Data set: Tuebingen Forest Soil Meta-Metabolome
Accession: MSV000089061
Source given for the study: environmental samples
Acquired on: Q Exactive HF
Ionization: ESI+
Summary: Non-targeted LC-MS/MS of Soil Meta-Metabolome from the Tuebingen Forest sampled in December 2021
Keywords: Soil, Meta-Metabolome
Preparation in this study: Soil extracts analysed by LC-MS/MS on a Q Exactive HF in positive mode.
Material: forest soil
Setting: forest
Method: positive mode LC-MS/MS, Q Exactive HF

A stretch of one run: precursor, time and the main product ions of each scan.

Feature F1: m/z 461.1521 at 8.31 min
strong (>30%): 360.1669
medium (5-30%): 74.0970 361.1722 428.1541
weak (<5%): 62.9823 293.1874 360.1151 362.1746

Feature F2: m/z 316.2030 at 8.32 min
strong (>30%): 298.1924
medium (5-30%): 269.1534 283.1690 299.1958 316.2030
weak (<5%): 229.1222 255.1741 270.1566

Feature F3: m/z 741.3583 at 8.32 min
strong (>30%): 360.1668
medium (5-30%): 361.1720 393.1644
weak (<5%): 62.9824 293.1878 376.1618

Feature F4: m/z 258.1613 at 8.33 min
strong (>30%): 243.1379 258.1616
medium (5-30%): 187.0749 244.1415
weak (<5%): 69.0704 134.0359 175.0755 201.0912 211.1079 215.1428 222.1566 225.1275 229.1198

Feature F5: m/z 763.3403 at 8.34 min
strong (>30%): 653.3558 654.3578
medium (5-30%): 74.0969 218.7834 360.1665 361.1714 383.1564 655.3542
weak (<5%): 62.9822 84.0843 192.0844 289.8149 303.3365 384.1588 730.3289

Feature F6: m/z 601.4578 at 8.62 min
strong (>30%): 74.0970
medium (5-30%): 57.0705 60.0450 216.9574
weak (<5%): 75.1003 135.1168 464.3477

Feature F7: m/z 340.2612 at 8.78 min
strong (>30%): 74.0970 98.9845
medium (5-30%): 57.0706
weak (<5%): 75.1002 155.0473

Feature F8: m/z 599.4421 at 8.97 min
strong (>30%): 74.0970
medium (5-30%): 57.0706 60.0451 333.2576 351.2682 392.2945 397.2733 421.3095 467.3160 480.3477
weak (<5%): 75.1002 135.1168 352.2722 393.3115 403.2996 410.3071 422.3128 439.3202 462.3372 481.3535

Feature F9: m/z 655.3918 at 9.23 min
strong (>30%): 74.0970 339.1904
medium (5-30%): 57.0706 340.1938
weak (<5%): 75.1002 89.0603 107.0860 339.1425

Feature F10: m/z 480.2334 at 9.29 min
strong (>30%): 366.2399 480.2321
medium (5-30%): 74.0970 367.2433 368.2530

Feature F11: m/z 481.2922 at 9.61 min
strong (>30%): 191.1041 481.2899
medium (5-30%): 74.0970
weak (<5%): 57.0705 89.0602 90.9771 95.0858 107.0861 109.1015 121.1014 133.1013 135.1167 187.1118 192.1076 345.1786

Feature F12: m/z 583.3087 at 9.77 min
strong (>30%): 355.1724 369.1882 469.2404 483.2562 583.3085
medium (5-30%): 255.1201 269.1357 356.1762 370.1919 383.2035 470.2436 484.2604
weak (<5%): 74.0971 217.0069 471.2483

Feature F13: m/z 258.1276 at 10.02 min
strong (>30%): 258.1274
weak (<5%): 57.0705 69.0703 81.0703 95.0858 105.0700 107.0855 109.1012 119.0858 121.0646 121.1013 131.0852 133.1014 135.1171 137.0961 145.1013 159.1163 173.1326 187.1485 201.1632 211.1078 243.2110

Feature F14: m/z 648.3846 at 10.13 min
strong (>30%): 534.3912 535.3948
medium (5-30%): 74.0970 536.3992 648.3833

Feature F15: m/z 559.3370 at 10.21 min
strong (>30%): 74.0970 90.9771
medium (5-30%): 57.0706 75.1003
weak (<5%): 81.0706 95.0857 133.1008

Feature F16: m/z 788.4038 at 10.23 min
strong (>30%): 74.0970
medium (5-30%): 57.0705 383.1554
weak (<5%): 73.0289 75.1002 81.0704 107.0856 109.1014 133.1016 135.1172 147.1166 253.1942 299.2004 675.4125

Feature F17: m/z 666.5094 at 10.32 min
strong (>30%): 74.0970
medium (5-30%): 57.0706 141.0158 179.0338 211.1481 253.1950 299.2004
weak (<5%): 75.1003 254.1985

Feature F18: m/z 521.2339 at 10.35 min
strong (>30%): 74.0970 179.0338
medium (5-30%): 141.0158 180.0372 343.2077 344.2111
weak (<5%): 57.0706 299.2004

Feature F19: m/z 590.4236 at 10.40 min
strong (>30%): 74.0970
medium (5-30%): 57.0705 75.1003 179.0338 253.1945 299.2013 477.3413
weak (<5%): 95.0861 109.1015 211.1479 217.0390 476.3293

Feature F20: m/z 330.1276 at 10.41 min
strong (>30%): 330.1272
weak (<5%): 109.1012 149.0956 328.1098

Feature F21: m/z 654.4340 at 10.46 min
strong (>30%): 74.0970
medium (5-30%): 57.0705 452.3344
weak (<5%): 70.0657 75.1002 141.0156 228.0838 242.0998 253.1946 453.3396 504.1741

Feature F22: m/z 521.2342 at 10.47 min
strong (>30%): 74.0970 179.0338
medium (5-30%): 57.0706 180.0372 343.2076
weak (<5%): 69.0707 75.1002 89.0599 344.2097

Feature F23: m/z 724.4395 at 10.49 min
strong (>30%): 74.0970
medium (5-30%): 57.0706 211.1485 253.1953 299.2009 317.2085 611.4304
weak (<5%): 75.1001 81.0704 95.0859 107.0855 155.0847 191.1786 199.1688 612.4261

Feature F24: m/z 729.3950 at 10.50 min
strong (>30%): 74.0970 299.2004
medium (5-30%): 57.0706 283.1686 297.1842 300.2041
weak (<5%): 75.1003 89.0602 95.0855 173.1319

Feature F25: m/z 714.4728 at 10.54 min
strong (>30%): 74.0970 297.1844
medium (5-30%): 57.0705 211.1116 253.1583 267.1740 268.1794 298.1879 563.3514 623.3724
weak (<5%): 75.1003 564.3548 624.3758

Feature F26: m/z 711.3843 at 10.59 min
strong (>30%): 74.0970
medium (5-30%): 57.0706 75.1004 253.1954 299.1991 597.3914 598.3961 599.4047
weak (<5%): 81.0705 95.0859 109.1014 211.1480 321.1831

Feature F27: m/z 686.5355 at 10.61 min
strong (>30%): 74.0970
medium (5-30%): 57.0706 191.1795 299.1999
weak (<5%): 75.1003 89.0601 95.0861 109.1019 192.1821 253.1945

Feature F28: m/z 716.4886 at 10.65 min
strong (>30%): 74.0971 299.2006
medium (5-30%): 57.0706 211.1118 253.1588 267.1743 268.1801 300.2044 565.3661 625.3879
weak (<5%): 75.1004 89.0601 216.9263 566.3689 626.3896

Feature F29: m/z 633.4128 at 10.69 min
strong (>30%): 335.2192
medium (5-30%): 74.0971 216.8857 321.1825 336.2227 633.4085
weak (<5%): 57.0706 263.1615 322.1853

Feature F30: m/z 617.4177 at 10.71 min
strong (>30%): 317.2085 617.4175
medium (5-30%): 318.2120
weak (<5%): 74.0971

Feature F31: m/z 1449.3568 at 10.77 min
strong (>30%): 1449.3573
medium (5-30%): 216.8299
weak (<5%): 161.0340 161.1458 216.8030 225.0431 227.0415 285.0096 286.0131 287.0081 299.0617 300.0648 301.0599 303.3256 357.0714 361.0275 362.3232 574.4215 603.4453 659.1821 876.8874 1434.3635

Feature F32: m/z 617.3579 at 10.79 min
strong (>30%): 74.0970 617.3511
medium (5-30%): 57.0706 173.1314 315.1924 317.2064
weak (<5%): 75.1000 95.0861 109.1009 133.1013 155.0311 191.1786 321.1289 321.2372

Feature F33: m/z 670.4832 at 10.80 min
strong (>30%): 74.0970
medium (5-30%): 57.0706 329.1744 358.1511
weak (<5%): 75.1003 89.0602 299.2003

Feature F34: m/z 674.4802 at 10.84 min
strong (>30%): 74.0970
medium (5-30%): 57.0706 299.2007 340.3566 674.4789
weak (<5%): 70.0655 75.1002 129.9880 141.0156 191.1788 341.3588 480.3663

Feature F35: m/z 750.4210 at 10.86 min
strong (>30%): 74.0970 381.0929
medium (5-30%): 57.0706 179.0338 191.1793 275.2367 323.0701 380.0963 382.0956 481.2583 482.2621 635.2957 647.2603 679.2874
weak (<5%): 75.1003 249.0757 634.2981 636.2993

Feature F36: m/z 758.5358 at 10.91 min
strong (>30%): 74.0970
medium (5-30%): 57.0705 253.1949 299.2006
weak (<5%): 75.1003 211.1479 254.1986

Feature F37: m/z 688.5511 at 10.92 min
strong (>30%): 74.0970
medium (5-30%): 57.0705 249.1845 299.2003 343.1642
weak (<5%): 75.1004 89.0602 95.0861 216.8090 253.1945 300.2034 344.1680

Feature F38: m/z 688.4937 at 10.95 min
strong (>30%): 74.0970
medium (5-30%): 57.0706 211.1481 253.1949 254.1984 299.2003
weak (<5%): 75.1003 155.0855 159.1168 300.2037

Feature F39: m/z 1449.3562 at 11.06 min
strong (>30%): 1449.3573
weak (<5%): 161.0341 161.1453 167.0555 219.7750 225.0421 226.9521 227.0408 285.0104 286.0125 287.0079 299.0623 301.0612 355.0700 356.0707 357.0684 358.0692 359.0263 360.0279 361.0285 362.0274 1435.3192

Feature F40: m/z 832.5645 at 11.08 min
strong (>30%): 74.0970 299.2004 344.1855
medium (5-30%): 216.7976 216.8247 300.2039 345.1891
weak (<5%): 75.1001 191.1784 297.1847 303.3272 343.2083 346.1895

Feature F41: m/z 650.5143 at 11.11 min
strong (>30%): 74.0970 191.1793
medium (5-30%): 57.0706 192.1825
weak (<5%): 75.1002 95.0857

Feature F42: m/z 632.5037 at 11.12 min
strong (>30%): 74.0970 90.9771 158.9641 226.9514
medium (5-30%): 57.0706 216.8600
weak (<5%): 75.1002 216.8861 315.2124 316.2157

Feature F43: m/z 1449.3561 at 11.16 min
strong (>30%): 1449.3573
weak (<5%): 161.0340 161.1451 167.0557 217.8172 225.0435 226.9518 273.1449 285.0106 286.0112 287.0092 299.0628 299.1997 300.0625 301.0597 303.3384 355.0706 357.0699 359.0271 360.0304 361.0268 1434.3589

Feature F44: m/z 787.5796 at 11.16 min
strong (>30%): 299.2001
medium (5-30%): 74.0969 300.2035 641.4001 642.4036
weak (<5%): 301.2069 623.3907

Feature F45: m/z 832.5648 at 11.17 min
strong (>30%): 74.0970 299.2004 344.1852
medium (5-30%): 300.2040 303.3198 345.1888
weak (<5%): 75.1002 81.0702 107.0855 191.1796

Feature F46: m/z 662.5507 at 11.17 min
strong (>30%): 74.0970 321.1822
medium (5-30%): 57.0705 322.1858 362.2085
weak (<5%): 75.1005 217.1184

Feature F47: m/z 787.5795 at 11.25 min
strong (>30%): 299.2002
medium (5-30%): 300.2036 641.4009 642.4037
weak (<5%): 74.0970 301.2068 623.3908

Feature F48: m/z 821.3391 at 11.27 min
strong (>30%): 74.0970 387.1716 685.3645 686.3674
medium (5-30%): 182.1900 299.2000 303.3282 388.1746 405.1822 687.3775 726.3809
weak (<5%): 88.9788 109.1013 121.1018 173.1329 386.1718 703.3718 727.3973 753.3499

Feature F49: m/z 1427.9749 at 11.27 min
strong (>30%): 299.2002
medium (5-30%): 300.2037 641.4011 642.4044 740.4832
weak (<5%): 623.3893

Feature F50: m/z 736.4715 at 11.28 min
strong (>30%): 74.0970 321.1821
medium (5-30%): 57.0706 322.1854 362.2102
weak (<5%): 75.1004 191.1796 299.2010

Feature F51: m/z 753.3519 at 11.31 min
strong (>30%): 74.0970 387.1713 685.3652 686.3676
medium (5-30%): 57.0705 88.9784 217.0435 386.1771 388.1748 405.1822 687.3700 703.3721 726.3956
weak (<5%): 303.3328 428.1955 685.5040 704.3737 727.3957

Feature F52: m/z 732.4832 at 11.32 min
strong (>30%): 74.0970
medium (5-30%): 57.0705 299.2003 321.1829
weak (<5%): 75.1003 226.9510

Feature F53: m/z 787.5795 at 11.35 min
strong (>30%): 299.2004
medium (5-30%): 300.2038 641.4016 642.4045
weak (<5%): 74.0970 301.2070 623.3915

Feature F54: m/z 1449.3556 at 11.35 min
strong (>30%): 1449.3572
medium (5-30%): 299.1998 688.3860 689.3817 690.3870
weak (<5%): 161.0334 161.1448 167.0549 219.8264 226.9518 285.0109 286.0102 287.0086 299.0626 301.0596 321.1818 355.0693 357.0685 360.0287 361.0278 641.4046 685.3669

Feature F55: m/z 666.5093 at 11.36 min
strong (>30%): 74.0970 299.2003
medium (5-30%): 57.0706 300.2036
weak (<5%): 75.1003

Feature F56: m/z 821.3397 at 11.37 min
strong (>30%): 74.0970 387.1715 685.3649 686.3682
medium (5-30%): 182.1905 388.1743 405.1829 687.3735 703.3749 704.3766 726.3910 753.3493
weak (<5%): 88.9787 299.1995 303.3227 386.1755 387.2296 389.1759 727.3916

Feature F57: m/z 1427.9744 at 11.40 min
strong (>30%): 299.2004
medium (5-30%): 300.2038 641.4014 642.4041
weak (<5%): 301.2068 623.3920 740.4888

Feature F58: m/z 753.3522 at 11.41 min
strong (>30%): 74.0971 387.1715 685.3655 686.3680
medium (5-30%): 88.9787 217.0304 388.1747 405.1817 687.3729 703.3748 726.3961
weak (<5%): 57.0705 303.3223 386.1754 406.1861 428.1974 685.5040 704.3702 727.3890

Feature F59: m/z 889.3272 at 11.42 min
strong (>30%): 74.0970 387.1716 685.3657 686.3679
medium (5-30%): 90.9770 217.0455 217.0712 388.1726 405.1832 687.3638 703.3706 726.3859 753.3539
weak (<5%): 158.9638 191.1788 303.3190 386.1727 704.3759 754.3513

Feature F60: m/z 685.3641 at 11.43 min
strong (>30%): 387.1713 685.3645
medium (5-30%): 74.0970 88.9786 217.8799 299.2000 388.1747 405.1817
weak (<5%): 89.0601 386.1752 428.1991

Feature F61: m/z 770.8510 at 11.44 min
strong (>30%): 74.0971 90.9772 158.9642 226.9514
medium (5-30%): 57.0705 191.1787 216.8468 216.8741 294.9385 299.2004 303.3268 362.9266
weak (<5%): 75.1002 109.1017 135.1172 173.1319 227.9548 271.0746 339.1906 578.6022 637.3807

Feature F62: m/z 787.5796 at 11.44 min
strong (>30%): 299.2004
medium (5-30%): 300.2038 641.4015 642.4052
weak (<5%): 74.0971 301.2071 623.3922

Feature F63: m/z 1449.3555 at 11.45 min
strong (>30%): 1449.3578
medium (5-30%): 217.8126 299.1995 689.3824
weak (<5%): 161.0340 161.1450 167.0557 226.9523 239.0945 285.0104 286.0098 287.0082 299.0630 301.0600 321.1849 355.0699 357.0686 360.0298 361.0287 685.3696 688.3802 690.3826
